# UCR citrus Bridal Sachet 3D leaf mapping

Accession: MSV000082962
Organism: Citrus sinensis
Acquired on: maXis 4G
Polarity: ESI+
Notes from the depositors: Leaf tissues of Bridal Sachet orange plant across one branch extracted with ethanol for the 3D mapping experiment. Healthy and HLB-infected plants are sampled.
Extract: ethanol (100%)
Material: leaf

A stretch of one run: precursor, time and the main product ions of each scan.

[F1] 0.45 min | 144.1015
    97.0174,"7"
    97.9693,"7"
    98.9928,"4"
    102.9700,"7"
    127.0403,"6"
    132.9789,"7"
    133.0327,"12"
    144.1030,"100"

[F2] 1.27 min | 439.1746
    131.0591,"11"
    137.0630,"7"
    148.0759,"31"
    149.0780,"12"
    153.0748,"10"
    159.9682,"9"
    160.0756,"60"
    161.0797,"19"
    163.0284,"9"
    172.0839,"11"
    177.0503,"10"
    189.0285,"13"
    191.1124,"9"
    205.0911,"5"
    237.0244,"7"
    277.0641,"9"
    311.1495,"8"
    315.9585,"10"
    334.0878,"6"
    360.1516,"5"
    439.1752,"100"

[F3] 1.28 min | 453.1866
    85.0277,"4"
    143.0775,"5"
    147.0457,"7"
    160.0723,"18"
    161.0688,"3"
    177.0555,"6"
    205.1358,"9"
    212.0751,"4"
    228.0356,"6"
    234.9469,"6"
    245.0340,"4"
    260.9797,"3"
    276.9980,"6"
    280.0414,"6"
    309.0074,"3"
    355.1598,"4"
    362.0351,"5"
    388.8962,"4"
    408.0889,"3"
    429.0122,"3"
    430.0660,"6"
    435.1915,"6"
    440.9197,"4"
    453.1905,"100"

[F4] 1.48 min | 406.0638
    107.0491,"7"
    133.1015,"5"
    140.9940,"5"
    145.0275,"24"
    149.0615,"8"
    154.0467,"6"
    177.0517,"100"
    178.0531,"6"
    186.9967,"9"
    193.0345,"7"
    199.0357,"11"
    199.0539,"9"
    219.9977,"4"
    233.0264,"25"
    243.1585,"6"
    251.0276,"5"
    259.0645,"7"
    268.1682,"5"
    287.0435,"6"
    319.1266,"10"
    330.0658,"9"
    349.0106,"6"
    356.0862,"5"
    383.0221,"6"
    391.0666,"10"

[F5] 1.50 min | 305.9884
    122.0352,"26"
    147.0565,"43"
    173.9559,"40"
    174.9684,"40"
    177.0546,"50"
    198.8608,"31"
    282.9694,"28"
    283.9737,"28"
    285.0106,"31"
    287.9762,"100"
    291.1746,"33"

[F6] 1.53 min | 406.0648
    145.0284,"35"
    149.0578,"11"
    177.0537,"100"
    178.0559,"12"
    199.0373,"10"
    233.0301,"14"
    267.0085,"5"
    286.0045,"5"
    287.0448,"5"
    315.0716,"5"

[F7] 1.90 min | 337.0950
    101.0605,"7"
    151.0230,"8"
    156.9789,"5"
    163.0295,"10"
    177.0516,"4"
    183.0804,"7"
    206.1071,"11"
    230.8790,"3"
    234.9946,"4"
    243.0967,"12"
    243.9496,"3"
    252.0269,"6"
    268.0134,"7"
    279.0287,"8"
    280.9793,"7"
    286.9340,"6"
    304.0174,"7"
    305.0638,"6"
    337.0992,"100"

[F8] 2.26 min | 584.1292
    148.0458,"17"
    174.9717,"23"
    223.0528,"21"
    229.0508,"21"
    283.0531,"19"
    284.0681,"18"
    313.0725,"29"
    337.0661,"22"
    337.1135,"23"
    338.0676,"18"
    340.1108,"16"
    341.0435,"21"
    362.9727,"21"
    365.0564,"18"
    368.1055,"16"
    369.0286,"33"
    373.0333,"17"
    387.0433,"68"
    387.1063,"16"
    388.0386,"28"
    405.0510,"60"
    411.0643,"17"
    415.0871,"17"
    417.0523,"32"
    434.0975,"19"
    437.0873,"37"
    455.0612,"24"
    455.1001,"33"
    458.0847,"29"
    494.9140,"17"
    509.1033,"17"
    518.1118,"62"
    563.5097,"23"
    565.1514,"56"
    576.6307,"17"
    584.1290,"100"

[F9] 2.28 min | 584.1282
    131.0512,"17"
    173.0928,"18"
    193.0364,"17"
    225.0072,"18"
    265.0551,"25"
    273.1381,"23"
    298.9058,"17"
    313.0347,"15"
    313.0648,"100"
    327.0815,"16"
    331.0012,"15"
    336.0360,"14"
    339.0164,"26"
    343.0676,"26"
    344.0219,"16"
    345.0894,"21"
    369.0535,"36"
    372.1218,"14"
    387.0408,"27"
    391.0380,"33"
    401.0463,"15"
    405.0570,"16"
    415.0996,"25"
    431.0964,"25"
    433.0444,"16"
    433.1031,"19"
    453.0557,"19"
    455.0952,"38"
    461.1091,"15"
    488.0062,"22"
    509.6000,"18"
    510.0988,"26"
    518.1078,"37"
    525.1074,"18"
    565.1520,"36"
    584.1333,"71"

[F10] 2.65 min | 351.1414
    97.0231,"3"
    111.0816,"5"
    124.0840,"5"
    127.0353,"7"
    150.0848,"5"
    153.1296,"5"
    166.0882,"8"
    177.0130,"7"
    177.0550,"6"
    204.0552,"4"
    219.0130,"5"
    237.0445,"3"
    243.0231,"7"
    243.0762,"6"
    246.9517,"4"
    247.0619,"6"
    247.1258,"19"
    248.0310,"5"
    248.1416,"6"
    262.0428,"5"
    276.0337,"4"
    305.0693,"7"
    307.0068,"7"
    324.2120,"5"
    326.9132,"5"
    334.0976,"5"
    335.0818,"7"
    341.0784,"3"
    351.1454,"100"

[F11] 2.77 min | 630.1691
    85.0284,"7"
    129.0538,"6"
    147.0639,"8"
    153.0149,"30"
    154.0212,"5"
    177.0541,"13"
    195.0240,"6"
    219.0160,"5"
    263.0494,"6"
    281.0638,"4"
    303.0513,"8"
    303.0870,"100"
    304.0897,"22"
    325.0692,"7"
    331.0963,"22"
    337.0477,"7"
    343.0803,"5"
    344.0128,"6"
    345.1054,"6"
    359.0452,"21"
    360.0389,"4"
    377.0545,"29"
    377.0916,"4"
    395.0620,"4"
    449.1395,"13"
    465.1481,"7"
    466.1358,"4"
    476.1122,"41"
    477.1226,"4"
    557.6363,"4"
    611.1957,"11"
    630.1697,"75"

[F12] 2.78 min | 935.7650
    85.0282,"9"
    153.0175,"27"
    177.0532,"15"
    215.0011,"6"
    251.0178,"5"
    274.0576,"5"
    286.0521,"6"
    301.0699,"12"
    303.0840,"100"
    304.0917,"15"
    341.0292,"11"
    359.0416,"29"
    360.0515,"6"
    369.0880,"6"
    377.0561,"14"
    395.0703,"17"
    396.0609,"7"
    413.1262,"6"
    431.1384,"10"
    449.1434,"22"
    450.1471,"10"
    465.1502,"13"
    466.1381,"7"
    476.1151,"12"
    503.0760,"7"
    521.0963,"7"
    611.2011,"5"
    630.1740,"36"
    630.6714,"25"
    631.1307,"7"
    631.1749,"16"
    649.1490,"15"
    667.1526,"39"
    668.1562,"12"
    685.1655,"9"
    686.1625,"9"

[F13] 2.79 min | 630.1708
    85.0308,"7"
    124.9904,"7"
    129.0557,"11"
    153.0186,"27"
    177.0570,"14"
    179.0331,"7"
    206.9916,"5"
    214.9994,"5"
    228.0242,"5"
    233.0123,"7"
    251.0240,"9"
    269.0324,"5"
    275.0235,"5"
    303.0863,"100"
    304.0905,"16"
    305.0873,"7"
    325.0728,"4"
    331.0952,"9"
    335.0382,"5"
    341.0311,"5"
    344.0285,"4"
    359.0417,"16"
    377.0168,"7"
    377.0480,"14"
    395.0647,"14"
    401.0555,"7"
    401.0848,"8"
    419.0620,"13"
    449.1480,"18"
    465.1407,"14"
    476.1146,"66"
    477.1199,"10"
    483.1159,"8"
    503.0863,"5"
    611.1956,"7"
    630.1700,"65"

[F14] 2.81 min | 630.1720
    129.0543,"21"
    147.0700,"8"
    153.0215,"29"
    177.0555,"15"
    178.0572,"12"
    181.0855,"8"
    199.9802,"8"
    201.0065,"10"
    203.0249,"8"
    213.0823,"8"
    250.9971,"9"
    283.0683,"7"
    301.0689,"65"
    303.0853,"100"
    304.0903,"18"
    325.0770,"15"
    331.0729,"12"
    332.1005,"9"
    340.0772,"9"
    344.0298,"11"
    345.0906,"7"
    359.0498,"13"
    375.0335,"11"
    377.0572,"17"
    393.0515,"8"
    395.0655,"22"
    419.0618,"10"
    449.1432,"21"
    465.1497,"13"
    475.1039,"12"
    476.1182,"55"
    477.1114,"11"
    487.1202,"9"
    503.0834,"11"
    611.1749,"11"
    630.1724,"71"

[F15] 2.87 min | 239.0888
    212.9734,"10"
    236.2737,"5"
    239.0880,"100"

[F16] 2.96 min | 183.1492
    85.0662,"12"
    89.9377,"10"
    90.9472,"8"
    96.9743,"6"
    113.9650,"11"
    122.0392,"7"
    130.9775,"9"
    136.9298,"9"
    137.9799,"12"
    140.9462,"7"
    141.9576,"22"
    143.9977,"8"
    149.0607,"8"
    156.1386,"100"
    157.1409,"10"
    159.0069,"5"
    159.9671,"49"
    160.9720,"7"
    162.9985,"12"
    164.0251,"14"
    167.0651,"8"
    176.9734,"7"
    177.9735,"7"
    179.9986,"10"
    180.0217,"6"
    183.1460,"97"

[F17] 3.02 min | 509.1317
    175.0431,"5"
    177.0535,"22"
    193.0143,"5"
    207.0660,"23"
    208.0662,"5"
    209.0898,"6"
    220.1928,"6"
    226.0229,"6"
    246.0916,"5"
    251.0216,"5"
    257.2152,"13"
    259.2153,"5"
    305.0176,"5"
    309.9065,"4"
    315.0097,"5"
    337.0540,"4"
    358.4039,"6"
    371.0340,"4"
    383.1071,"7"
    387.0002,"6"
    395.0609,"6"
    419.0312,"6"
    422.4948,"5"
    424.1250,"5"
    434.0829,"5"
    436.1031,"4"
    460.2855,"5"
    478.5668,"4"
    482.1101,"5"
    489.2728,"6"
    503.1260,"7"
    509.1296,"100"

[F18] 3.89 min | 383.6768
    136.0775,"5"
    158.0609,"4"
    189.7997,"5"
    193.0362,"5"
    216.0471,"4"
    220.8027,"3"
    254.0769,"4"
    257.1228,"7"
    258.0975,"7"
    303.1203,"4"
    305.0495,"8"
    321.1428,"5"
    332.1719,"9"
    335.1705,"3"
    342.0607,"5"
    346.6808,"6"
    350.1617,"4"
    360.6738,"6"
    361.1730,"6"
    366.8989,"5"
    367.2466,"5"
    368.6677,"10"
    370.1770,"5"
    370.6736,"5"
    374.6764,"8"
    375.1893,"14"
    375.6761,"6"
    378.7869,"4"
    383.6779,"100"

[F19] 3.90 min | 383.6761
    97.0663,"5"
    121.0274,"6"
    123.0469,"3"
    130.0640,"12"
    168.0509,"4"
    191.0117,"6"
    197.0149,"3"
    198.0659,"7"
    198.0846,"6"
    205.0899,"6"
    218.0101,"5"
    236.7615,"8"
    240.8523,"4"
    245.0410,"5"
    260.0951,"6"
    278.0742,"3"
    294.0785,"4"
    296.0939,"4"
    297.8977,"7"
    298.1113,"4"
    299.1550,"7"
    308.0735,"3"
    309.1261,"6"
    313.1346,"5"
    315.8675,"5"
    331.2266,"5"
    351.1218,"4"
    360.6743,"7"
    367.1318,"6"
    368.6660,"5"
    369.1724,"6"
    370.1867,"5"
    374.6700,"18"
    375.1725,"4"
    375.6913,"6"
    383.6760,"100"

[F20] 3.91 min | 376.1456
    130.0671,"14"
    131.0628,"3"
    169.0250,"5"
    170.0582,"4"
    177.0345,"8"
    185.0617,"8"
    192.1358,"4"
    199.0399,"4"
    212.0425,"3"
    224.0553,"6"
    226.0428,"7"
    255.2366,"4"
    259.0852,"4"
    266.0818,"4"
    271.8363,"6"
    285.9598,"4"
    294.1151,"4"
    301.1106,"7"
    305.1127,"5"
    308.8906,"5"
    312.1126,"8"
    319.0727,"4"
    324.8525,"3"
    333.0024,"4"
    342.0886,"4"
    348.6518,"5"
    361.1072,"4"
    362.1781,"6"
    365.1107,"4"
    368.0900,"4"
    373.1027,"4"
    374.1665,"9"
    376.1509,"100"

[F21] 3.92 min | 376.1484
    84.9599,"5"
    130.0657,"34"
    130.8985,"3"
    131.0670,"5"
    135.0248,"5"
    157.0970,"6"
    170.0573,"9"
    170.0787,"5"
    173.1355,"4"
    174.0107,"5"
    195.0396,"6"
    197.0885,"7"
    200.0982,"7"
    203.8645,"6"
    210.9702,"6"
    222.0752,"4"
    223.0650,"4"
    225.0523,"4"
    226.0458,"5"
    238.0549,"6"
    240.0866,"3"
    259.0477,"5"
    268.1005,"4"
    274.1004,"4"
    278.0830,"4"
    278.1094,"4"
    289.1146,"6"
    293.1380,"8"
    299.9344,"4"
    303.1001,"4"
    321.1024,"6"
    335.1048,"5"
    343.0610,"4"
    365.1097,"8"
    367.1407,"4"
    376.1483,"100"

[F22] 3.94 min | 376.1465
    130.0651,"31"
    131.0639,"7"
    170.0654,"8"
    174.0960,"8"
    204.0439,"5"
    215.9799,"5"
    222.0530,"7"
    223.0100,"6"
    227.0224,"4"
    228.0812,"8"
    232.9293,"6"
    239.0667,"6"
    261.0503,"5"
    265.0423,"5"
    275.0646,"10"
    282.1485,"8"
    298.1284,"9"
    299.9302,"5"
    307.1003,"6"
    343.1354,"6"
    348.0963,"6"
    350.1024,"4"
    354.0177,"5"
    362.6559,"6"
    363.0782,"4"
    368.1535,"8"
    374.1660,"9"
    376.1464,"100"

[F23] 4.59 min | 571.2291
    85.0312,"4"
    105.0710,"2"
    109.0271,"3"
    117.0716,"4"
    127.0452,"4"
    131.0885,"3"
    143.0758,"2"
    144.0941,"5"
    147.0549,"4"
    149.0578,"2"
    159.0260,"3"
    159.1186,"17"
    160.1197,"2"
    177.1224,"3"
    178.1301,"4"
    179.0096,"2"
    179.1376,"2"
    197.1349,"2"
    200.0704,"3"
    213.1302,"2"
    267.1504,"3"
    275.9570,"2"
    305.1631,"2"
    315.9180,"4"
    323.1707,"17"
    324.1799,"5"
    365.2160,"2"
    371.8994,"2"
    405.1735,"3"
    416.4986,"2"
    460.8927,"2"
    485.2300,"2"
    502.0043,"2"
    517.0752,"2"
    569.2925,"4"
    571.2301,"100"

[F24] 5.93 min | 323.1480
    151.9377,"11"
    203.9904,"10"
    207.0665,"10"
    212.9829,"11"
    225.0031,"10"
    227.8755,"5"
    260.0461,"11"
    276.2787,"7"
    317.9254,"10"
    323.1457,"100"

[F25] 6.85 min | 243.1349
    99.9924,"12"
    111.0770,"10"
    121.1010,"9"
    131.0281,"10"
    133.0962,"7"
    141.0002,"18"
    150.8975,"10"
    157.0220,"10"
    191.9270,"8"
    191.9459,"8"
    194.0312,"12"
    194.9978,"8"
    200.0041,"9"
    200.9750,"8"
    203.9903,"12"
    225.0349,"9"
    238.0365,"5"
    243.1374,"100"

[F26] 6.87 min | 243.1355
    117.9527,"6"
    131.0181,"6"
    172.9776,"6"
    173.9568,"3"
    177.0441,"4"
    178.9928,"4"
    179.1421,"3"
    187.0011,"5"
    192.0130,"3"
    202.9769,"5"
    203.1800,"5"
    221.0289,"3"
    225.0283,"6"
    231.0967,"6"
    243.1339,"100"

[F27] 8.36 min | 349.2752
    93.0673,"9"
    123.0791,"6"
    124.0864,"11"
    133.0982,"12"
    174.9944,"13"
    191.9390,"9"
    237.9533,"7"
    246.0129,"12"
    255.9772,"13"
    287.1954,"7"
    293.2227,"32"
    294.2156,"11"
    321.9150,"11"
    322.9166,"7"
    349.2765,"100"

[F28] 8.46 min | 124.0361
    123.0483,"13"
    124.0359,"31"
    124.0877,"100"
    124.2656,"5"

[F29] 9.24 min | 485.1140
    242.9347,"3"
    272.9294,"2"
    315.0926,"2"
    327.0859,"2"
    360.0164,"2"
    373.9236,"3"
    404.2110,"2"
    431.2227,"1"
    431.2649,"3"
    434.8912,"2"
    437.2114,"3"
    447.2153,"2"
    465.2559,"2"
    476.0056,"2"
    485.1159,"100"

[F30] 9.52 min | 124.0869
    107.0608,"9"
    124.0852,"100"

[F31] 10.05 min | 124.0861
    115.9635,"6"
    124.0867,"100"

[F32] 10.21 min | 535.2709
    96.9221,"2"
    177.1091,"2"
    194.9326,"2"
    216.8965,"2"
    235.9644,"1"
    267.1119,"2"
    295.9352,"2"
    324.1553,"1"
    333.9437,"2"
    347.1375,"1"
    401.2037,"2"
    405.2216,"2"
    406.2190,"2"
    419.2306,"2"
    426.6792,"2"
    431.1995,"2"
    432.2298,"1"
    433.2020,"5"
    433.2374,"2"
    434.2043,"3"
    434.2406,"3"
    435.2540,"15"
    436.2570,"2"
    447.2174,"10"
    447.2654,"3"
    448.2238,"2"
    461.2333,"3"
    462.2861,"2"
    480.8162,"2"
    487.8024,"2"
    506.2512,"4"
    507.2671,"6"
    508.3019,"3"
    516.1273,"2"
    520.2559,"2"
    535.2714,"100"

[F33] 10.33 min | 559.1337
    164.9081,"1"
    211.0189,"1"
    223.0639,"2"
    225.0610,"1"
    239.0336,"1"
    256.9193,"1"
    260.8766,"1"
    269.1456,"1"
    299.0809,"1"
    304.0459,"1"
    313.2740,"1"
    338.9707,"1"
    345.8918,"2"
    350.9455,"1"
    353.9006,"1"
    371.1136,"1"
    372.1230,"1"
    373.1033,"3"
    374.0994,"1"
    379.0727,"1"
    391.6991,"1"
    417.2946,"1"
    431.0892,"1"
    437.1357,"1"
    467.8764,"1"
    476.7829,"1"
    485.2211,"1"
    498.8100,"1"
    529.1297,"1"
    531.5076,"1"
    544.5013,"1"
    557.2563,"1"
    559.1296,"100"

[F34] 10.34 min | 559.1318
    99.1110,"1"
    101.0389,"2"
    133.0840,"1"
    225.0568,"2"
    245.8355,"1"
    286.0075,"1"
    299.1454,"1"
    300.1589,"1"
    301.0665,"1"
    303.0569,"1"
    305.0538,"1"
    311.8743,"1"
    340.0072,"1"
    356.0733,"1"
    357.0695,"1"
    360.0275,"1"
    369.8727,"1"
    372.0975,"2"
    373.1007,"2"
    374.1018,"1"
    375.0800,"1"
    396.6722,"1"
    412.0125,"1"
    413.0458,"1"
    423.8459,"1"
    431.0855,"1"
    473.9893,"1"
    520.1191,"1"
    534.2356,"1"
    534.8466,"1"
    535.9219,"1"
    541.4275,"1"
    544.4474,"1"
    551.1817,"1"
    556.4134,"1"
    559.1334,"100"

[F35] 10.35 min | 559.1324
    215.9984,"1"
    225.0405,"1"
    226.0587,"2"
    227.0440,"1"
    273.9603,"2"
    275.0194,"1"
    284.0106,"1"
    287.7904,"2"
    290.1518,"1"
    298.0883,"2"
    318.0309,"1"
    333.2762,"1"
    335.8824,"1"
    353.2805,"1"
    371.0960,"2"
    373.0924,"1"
    374.1031,"1"
    440.7780,"1"
    482.7891,"1"
    482.9471,"1"
    499.2468,"1"
    500.1311,"1"
    501.7897,"1"
    513.1874,"1"
    530.8431,"1"
    545.0900,"1"
    556.8781,"1"
    559.1313,"100"

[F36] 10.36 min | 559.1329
    212.9761,"5"
    225.0409,"6"
    225.0706,"2"
    279.9548,"4"
    297.0880,"3"
    340.1870,"3"
    373.0858,"4"
    406.3351,"4"
    472.7614,"2"
    493.0763,"5"
    503.3574,"3"
    512.9056,"2"
    523.0578,"2"
    529.7290,"3"
    536.9904,"5"
    543.2126,"4"
    556.2192,"4"
    556.6222,"3"
    559.1333,"100"

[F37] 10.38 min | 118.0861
    92.9492,"9"
    94.9424,"5"
    118.0865,"100"

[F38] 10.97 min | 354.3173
    90.9709,"8"
    111.0631,"6"
    117.0754,"8"
    147.0780,"12"
    168.0375,"5"
    173.9772,"6"
    194.9661,"6"
    209.0042,"5"
    209.1151,"5"
    217.0095,"5"
    221.8976,"7"
    260.1157,"5"
    280.7073,"7"
    293.1060,"4"
    295.2906,"11"
    309.1440,"5"
    313.2903,"17"
    314.2896,"4"
    328.9550,"5"
    329.2828,"4"
    330.8904,"6"
    331.3040,"66"
    332.3055,"42"
    333.3004,"4"
    333.3498,"4"
    354.3190,"100"

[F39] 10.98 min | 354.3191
    75.0281,"8"
    107.0514,"8"
    113.0749,"6"
    117.0765,"11"
    118.0739,"11"
    147.0814,"11"
    215.0320,"6"
    215.9855,"9"
    313.2821,"22"
    313.9327,"5"
    314.2895,"8"
    314.8959,"8"
    315.8612,"9"
    330.8745,"5"
    330.9290,"4"
    331.3036,"63"
    331.3465,"7"
    332.3068,"45"
    333.2766,"5"
    333.3114,"13"
    334.2975,"7"
    335.1852,"9"
    349.3181,"7"
    350.3240,"5"
    351.2224,"9"
    352.2881,"5"
    354.3175,"100"

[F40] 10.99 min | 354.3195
    77.0062,"6"
    82.9447,"6"
    99.0633,"8"
    123.0562,"5"
    125.0320,"8"
    129.0728,"6"
    152.0482,"10"
    161.0598,"10"
    169.9340,"5"
    181.1953,"9"
    193.0384,"6"
    205.1572,"4"
    215.9881,"5"
    240.8813,"7"
    241.0220,"9"
    259.9305,"5"
    268.2589,"6"
    297.9838,"6"
    303.2607,"5"
    313.2853,"26"
    313.9933,"4"
    314.2870,"5"
    315.0644,"6"
    326.9159,"5"
    327.1360,"10"
    329.2802,"6"
    331.2633,"5"
    331.3028,"42"
    331.7698,"4"
    332.3087,"20"
    333.2845,"9"
    333.3179,"10"
    349.3035,"10"
    352.2112,"7"
    354.3165,"100"
